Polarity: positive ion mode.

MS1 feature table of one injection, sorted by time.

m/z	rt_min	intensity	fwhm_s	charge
687.473	17.23	2.5e1	4	-
554.517	17.23	7.8e1	20	-
273.159	17.23	5.0e1	4	-
229.138	17.23	3.9e1	4	-
607.537	17.24	7.4e1	6	-
672.579	17.24	6.6e1	10	-
565.496	17.24	5.8e1	7	-
603.508	17.24	5.4e1	11	-
601.487	17.24	4.8e1	5	-
599.454	17.24	4.1e1	4	-
182.188	17.24	3.8e1	10	-
496.443	17.24	3.8e1	13	-
587.472	17.24	3.8e1	6	-
506.429	17.24	3.4e1	11	-
539.499	17.24	3.4e1	5	-
566.845	17.24	2.9e1	9	-
954.523	17.24	2.5e1	6	-
528.524	17.24	2.3e1	4	-
799.632	17.24	1.9e1	4	-
197.967	17.24	1.6e1	5	-
647.563	17.25	6.1e1	5	-
443.297	17.25	4.4e1	10	-
531.360	17.25	4.2e1	6	-
697.582	17.25	3.2e1	6	-
504.414	17.25	2.4e1	9	-
103.962	17.25	2.2e1	13	-
550.483	17.26	7.3e1	6	-
670.561	17.26	4.8e1	5	-
487.328	17.26	4.4e1	7	-
714.615	17.26	4.4e1	15	1
698.581	17.26	4.2e1	4	-
498.870	17.26	2.9e1	7	-
623.376	17.26	2.7e1	6	-
659.559	17.27	5.7e1	4	-
526.482	17.27	4.4e1	3	-
712.599	17.27	4.1e1	12	-
469.893	17.27	3.8e1	10	-
521.439	17.27	3.6e1	12	-
619.410	17.27	3.0e1	4	-
717.626	17.27	2.7e1	5	-
326.859	17.27	2.1e1	3	-
607.546	17.28	7.5e1	3	-
600.495	17.28	5.7e1	12	-
553.518	17.28	4.8e1	5	-
677.593	17.28	4.3e1	7	-
539.487	17.28	3.8e1	11	-
571.559	17.28	1.7e1	6	-
507.440	17.28	1.6e1	10	-
658.560	17.28	7.3e1	18	-
538.491	17.28	7.2e1	19	-
522.461	17.28	5.4e1	10	-
716.632	17.28	5.3e1	11	-
670.570	17.28	4.5e1	5	-
575.488	17.28	3.4e1	4	-
500.479	17.28	2.5e1	4	-
623.575	17.29	6.3e1	3	-
430.882	17.29	6.3e1	13	-
560.464	17.29	5.4e1	10	-
589.498	17.29	5.2e1	10	-
686.590	17.29	5.1e1	4	-
512.479	17.29	4.4e1	5	-
541.514	17.29	2.6e1	4	-
609.556	17.30	7.4e1	13	-
680.609	17.30	7.2e1	7	-
656.554	17.30	5.8e1	6	-
710.615	17.30	4.7e1	11	-
732.661	17.30	4.5e1	4	-
443.303	17.30	4.4e1	3	-
738.633	17.30	3.3e1	6	-
572.461	17.30	3.3e1	5	-
401.911	17.30	2.9e1	4	-
756.633	17.30	2.7e1	5	-
478.404	17.30	1.9e1	3	-
103.965	17.30	1.3e1	4	-
645.537	17.31	6.1e1	6	-
102.091	17.31	2.1e1	5	-
503.394	17.31	1.3e1	4	-
642.535	17.32	5.2e1	16	-
601.499	17.32	5.1e1	5	-
671.566	17.32	4.6e1	6	-
625.601	17.32	4.5e1	9	-
617.532	17.32	4.4e1	10	-
561.467	17.32	3.9e1	6	-
569.817	17.32	1.8e1	6	-
635.562	17.33	7.1e1	10	-
702.616	17.33	6.4e1	12	-
524.474	17.33	6.4e1	15	-
574.486	17.33	6.3e1	10	-
686.469	17.33	6.0e1	7	-
551.485	17.33	4.6e1	5	-
549.475	17.33	3.7e1	4	-
724.625	17.33	3.6e1	9	-
469.890	17.33	3.2e1	7	-
186.140	17.33	2.1e1	5	-
490.385	17.33	1.6e1	4	-
870.711	17.33	1.5e1	7	-
666.632	17.34	7.5e1	8	-
614.504	17.34	6.7e1	6	-
661.579	17.34	5.9e1	13	-
526.487	17.34	5.7e1	10	-
507.421	17.34	2.3e1	5	-
668.566	17.34	5.5e1	3	-
129.990	17.34	4.7e1	20	-
598.483	17.34	3.9e1	8	-
736.623	17.34	3.5e1	6	-
530.800	17.34	2.5e1	5	-
528.506	17.34	2.4e1	6	-
550.489	17.35	7.5e1	30	-
605.529	17.35	7.0e1	19	-
600.488	17.35	5.2e1	6	-
413.246	17.35	4.7e1	8	-
573.463	17.35	3.8e1	11	-
494.428	17.35	2.8e1	7	-
570.441	17.35	2.7e1	7	-
827.324	17.35	2.2e1	4	-
802.731	17.35	2.0e1	2	-
577.489	17.36	6.8e1	8	-
548.475	17.36	6.3e1	5	-
686.597	17.36	5.4e1	3	-
362.907	17.36	3.9e1	5	-
559.446	17.36	3.7e1	8	-
726.631	17.36	3.4e1	3	-
757.672	17.36	2.3e1	3	-
749.625	17.36	2.2e1	4	-
484.454	17.36	2.1e1	6	-
605.858	17.36	1.9e1	4	-
812.717	17.36	1.8e1	3	-
158.964	17.37	6.9e1	14	-
663.592	17.37	6.8e1	8	-
628.526	17.37	5.7e1	23	-
544.434	17.37	2.5e1	12	-
770.646	17.37	2.3e1	4	-
519.421	17.37	1.9e1	3	-
607.543	17.38	7.7e1	10	-
647.575	17.38	6.4e1	5	-
430.890	17.38	6.0e1	3	-
615.502	17.38	5.7e1	4	-
560.475	17.38	5.3e1	11	-
684.572	17.38	5.1e1	4	-
587.475	17.38	4.9e1	2	-
683.557	17.38	3.8e1	8	-
547.457	17.38	3.5e1	9	-
529.388	17.38	2.3e1	4	-
674.589	17.39	7.8e1	8	-
690.614	17.39	6.1e1	5	-
506.437	17.39	3.5e1	8	-
725.623	17.39	2.5e1	8	-
686.584	17.39	5.5e1	6	-
601.490	17.39	5.0e1	4	-
561.468	17.39	4.3e1	5	-
572.469	17.39	4.1e1	18	-
525.484	17.39	3.8e1	5	-
570.558	17.39	3.7e1	4	-
691.637	17.39	3.6e1	6	-
506.424	17.39	3.2e1	6	-
769.638	17.39	2.3e1	5	-
754.634	17.39	2.3e1	3	-
649.586	17.40	6.1e1	11	-
696.597	17.40	5.3e1	2	-
536.484	17.40	5.2e1	4	-
586.483	17.40	4.1e1	3	-
720.690	17.40	3.8e1	3	-
421.305	17.40	3.5e1	6	-
707.610	17.40	3.4e1	5	-
498.460	17.40	3.3e1	2	-
713.619	17.40	2.4e1	4	-
186.144	17.40	2.1e1	12	-
495.434	17.40	2.0e1	4	-
422.317	17.40	2.0e1	4	-
562.486	17.41	7.3e1	46	-
273.156	17.41	5.8e1	8	-
625.588	17.41	4.6e1	5	-
583.547	17.41	4.6e1	12	-
719.614	17.41	3.5e1	4	-
520.441	17.41	3.4e1	4	-
102.093	17.41	2.4e1	14	-
538.493	17.42	7.7e1	14	-
554.510	17.42	7.3e1	3	-
621.572	17.42	5.6e1	5	-
623.405	17.42	4.3e1	6	-
743.636	17.42	2.9e1	6	-
839.373	17.43	5.8e1	5	-
933.420	17.43	5.5e1	9	1
656.545	17.43	5.5e1	5	-
510.458	17.43	5.1e1	20	-
965.350	17.43	3.1e1	3	-
859.524	17.44	7.0e1	4	1
708.347	17.44	4.0e1	3	-
1001.387	17.45	7.5e1	5	1
747.354	17.45	7.3e1	5	-
787.379	17.45	7.1e1	4	-
1640.854	17.45	7.0e1	2	-
705.324	17.45	6.4e1	2	-
496.463	17.45	3.0e1	4	-
644.535	17.45	7.6e1	4	-
759.332	17.45	5.4e1	4	-
597.565	17.45	3.0e1	3	-
704.623	17.46	6.8e1	10	1
1222.625	17.46	4.7e1	4	-
537.471	17.46	4.4e1	8	-
584.545	17.46	3.9e1	4	-
960.474	17.46	3.1e1	4	-
535.460	17.46	3.0e1	7	-
542.528	17.46	2.5e1	4	-
602.512	17.47	7.1e1	16	-
623.573	17.47	6.3e1	4	-
534.443	17.47	5.0e1	4	-
546.455	17.47	3.6e1	4	-
853.378	17.47	2.8e1	3	-
427.267	17.47	2.0e1	5	-
666.615	17.48	7.8e1	5	-
660.586	17.48	7.7e1	7	-
633.553	17.48	7.2e1	10	-
961.488	17.48	7.1e1	4	-
555.513	17.48	4.0e1	9	-
510.471	17.48	3.9e1	7	-
657.535	17.48	3.9e1	3	-
229.139	17.48	2.7e1	4	-
480.420	17.48	2.6e1	4	-
640.559	17.49	6.3e1	9	-
553.505	17.49	5.5e1	15	-
603.506	17.49	5.3e1	4	-
577.502	17.49	5.3e1	22	-
586.478	17.49	5.2e1	5	-
611.568	17.49	4.9e1	5	-
669.541	17.49	3.5e1	4	-
518.425	17.49	3.5e1	4	-
703.638	17.49	3.3e1	5	-
760.663	17.49	3.0e1	4	-
197.970	17.49	1.6e1	10	-
690.609	17.50	7.5e1	5	-
619.531	17.50	7.2e1	10	-
961.501	17.50	7.0e1	6	1
579.513	17.50	6.9e1	40	-
656.552	17.50	4.8e1	4	-
697.590	17.50	3.6e1	9	-
687.591	17.50	3.3e1	4	-
742.643	17.50	3.0e1	3	-
102.133	17.50	2.8e1	5	-
893.390	17.50	2.3e1	6	-
702.798	17.50	1.8e1	5	-
827.319	17.50	1.8e1	5	-
593.521	17.50	6.7e1	7	-
441.274	17.50	5.4e1	12	-
526.489	17.50	5.3e1	7	-
643.521	17.50	4.6e1	8	-
482.433	17.50	3.1e1	7	-
498.461	17.50	2.7e1	3	-
658.568	17.51	7.6e1	13	-
591.516	17.51	6.8e1	16	-
631.541	17.51	6.6e1	8	-
716.632	17.51	6.2e1	10	-
522.465	17.51	5.9e1	8	-
663.601	17.51	5.2e1	5	-
508.447	17.51	4.3e1	14	-
520.445	17.51	3.4e1	6	-
556.540	17.51	3.4e1	6	-
541.513	17.51	3.4e1	8	-
498.868	17.51	2.4e1	5	-
468.417	17.51	1.9e1	8	-
732.648	17.52	5.4e1	6	-
601.487	17.52	4.5e1	4	-
698.592	17.52	4.2e1	5	-
498.468	17.52	3.1e1	6	-
494.426	17.52	3.0e1	5	-
492.420	17.52	2.2e1	5	-
497.445	17.52	1.6e1	5	-
565.497	17.53	5.6e1	14	-
684.580	17.53	5.3e1	12	-
700.599	17.53	4.7e1	3	-
587.473	17.53	4.3e1	4	-
572.470	17.53	3.5e1	4	-
713.602	17.53	2.3e1	6	-
495.436	17.53	1.8e1	6	-
484.457	17.53	1.8e1	3	-
1021.543	17.54	6.5e1	10	-
614.513	17.54	5.9e1	4	-
555.531	17.54	3.7e1	3	-
539.501	17.54	3.5e1	5	-
535.448	17.54	3.5e1	7	-
304.960	17.54	2.9e1	5	-
607.538	17.55	6.5e1	11	-
619.551	17.55	5.7e1	4	-
536.475	17.55	5.7e1	8	-
670.561	17.55	5.1e1	5	-
586.482	17.55	5.0e1	8	-
617.533	17.55	4.7e1	4	-
714.618	17.55	4.0e1	6	-
573.455	17.55	3.1e1	12	-
635.567	17.56	7.1e1	6	-
611.579	17.56	5.0e1	9	-
718.637	17.56	5.0e1	3	-
534.455	17.56	4.7e1	6	-
670.573	17.56	4.6e1	10	-
709.610	17.56	3.5e1	4	-
524.472	17.56	6.8e1	18	-
656.561	17.56	5.8e1	3	-
583.551	17.56	4.8e1	5	-
714.607	17.56	4.4e1	5	-
1022.566	17.56	4.4e1	7	-
182.185	17.56	3.7e1	5	-
754.634	17.56	3.3e1	4	-
525.484	17.56	2.6e1	8	-
527.496	17.56	2.2e1	4	-
607.543	17.57	7.0e1	6	-
658.568	17.57	6.3e1	4	-
651.593	17.57	6.0e1	5	-
548.469	17.57	5.7e1	8	-
560.478	17.57	4.9e1	7	-
761.689	17.57	1.8e1	5	-
555.424	17.57	1.4e1	3	-
671.554	17.58	4.6e1	3	-
186.147	17.58	3.7e1	6	-
599.483	17.58	3.1e1	5	-
496.442	17.58	2.8e1	4	-
523.467	17.58	2.2e1	7	-
538.491	17.59	6.2e1	6	-
575.481	17.59	4.3e1	9	-
171.184	17.59	3.9e1	3	-
601.492	17.59	3.6e1	3	-
401.916	17.59	3.4e1	4	-
561.474	17.59	3.0e1	5	-
558.457	17.59	2.9e1	7	-
229.133	17.59	2.9e1	8	-
545.435	17.59	2.3e1	4	-
507.418	17.59	1.9e1	3	-
124.089	17.59	1.5e1	6	-
589.496	17.60	4.7e1	14	-
961.481	17.60	4.5e1	11	-
707.580	17.60	3.5e1	7	-
773.742	17.60	2.4e1	6	-
616.515	17.61	7.2e1	5	-
105.959	17.61	5.1e1	4	-
686.582	17.61	5.0e1	3	-
600.507	17.61	3.6e1	3	-
587.481	17.61	3.5e1	3	-
102.130	17.61	4.5e1	13	-
519.423	17.61	2.4e1	11	-
716.611	17.62	4.8e1	5	-
413.240	17.62	4.4e1	7	-
615.501	17.62	4.4e1	10	-
273.154	17.62	4.2e1	4	-
600.489	17.62	4.1e1	4	-
571.437	17.62	2.3e1	5	-
705.771	17.62	2.3e1	3	-
564.492	17.63	7.4e1	4	-
642.545	17.63	5.2e1	5	-
665.601	17.63	4.8e1	6	-
696.602	17.63	4.7e1	3	-
802.729	17.63	4.5e1	4	-
129.989	17.63	4.3e1	19	-
304.965	17.63	2.1e1	4	-
709.597	17.64	3.5e1	5	-
569.532	17.64	3.2e1	5	-
702.593	17.65	4.3e1	8	-
758.632	17.65	3.2e1	6	-
674.579	17.66	7.4e1	6	-
576.490	17.66	5.3e1	4	-
561.460	17.66	2.7e1	3	-
1181.631	17.66	2.4e1	5	-
102.094	17.66	2.3e1	10	-
635.840	17.66	2.3e1	2	-
669.550	17.67	3.7e1	6	-
744.610	17.67	3.5e1	8	-
738.637	17.67	3.1e1	7	-
541.516	17.67	2.4e1	4	-
875.621	17.67	1.6e1	3	-
603.502	17.67	4.8e1	3	-
822.444	17.67	4.8e1	9	-
1110.679	17.68	6.9e1	10	-
903.650	17.68	5.6e1	8	-
666.759	17.68	4.7e1	7	-
1006.666	17.68	4.4e1	9	1
741.808	17.69	7.1e1	6	-
945.746	17.69	6.9e1	7	-
938.680	17.69	5.4e1	11	-
589.482	17.69	4.6e1	3	-
1246.636	17.69	4.5e1	7	-
1421.655	17.69	1.9e1	6	-
1008.699	17.69	1.8e1	4	-
1178.660	17.70	5.9e1	7	-
750.653	17.70	4.4e1	6	-
1221.636	17.70	3.9e1	6	1
1382.595	17.70	3.9e1	4	-
839.751	17.70	3.5e1	5	-
759.640	17.70	2.8e1	4	-
853.382	17.70	2.3e1	6	-
1353.613	17.70	2.2e1	3	-
468.424	17.70	1.5e1	4	-
688.592	17.71	6.8e1	7	-
1081.702	17.71	4.7e1	3	-
586.488	17.71	4.1e1	3	-
546.462	17.71	3.0e1	7	-
572.460	17.71	3.0e1	4	-
984.746	17.71	1.7e1	6	-
802.718	17.72	7.3e1	11	-
1042.700	17.72	7.3e1	6	-
623.557	17.72	6.5e1	4	-
668.575	17.72	6.2e1	5	-
576.501	17.72	5.9e1	3	-
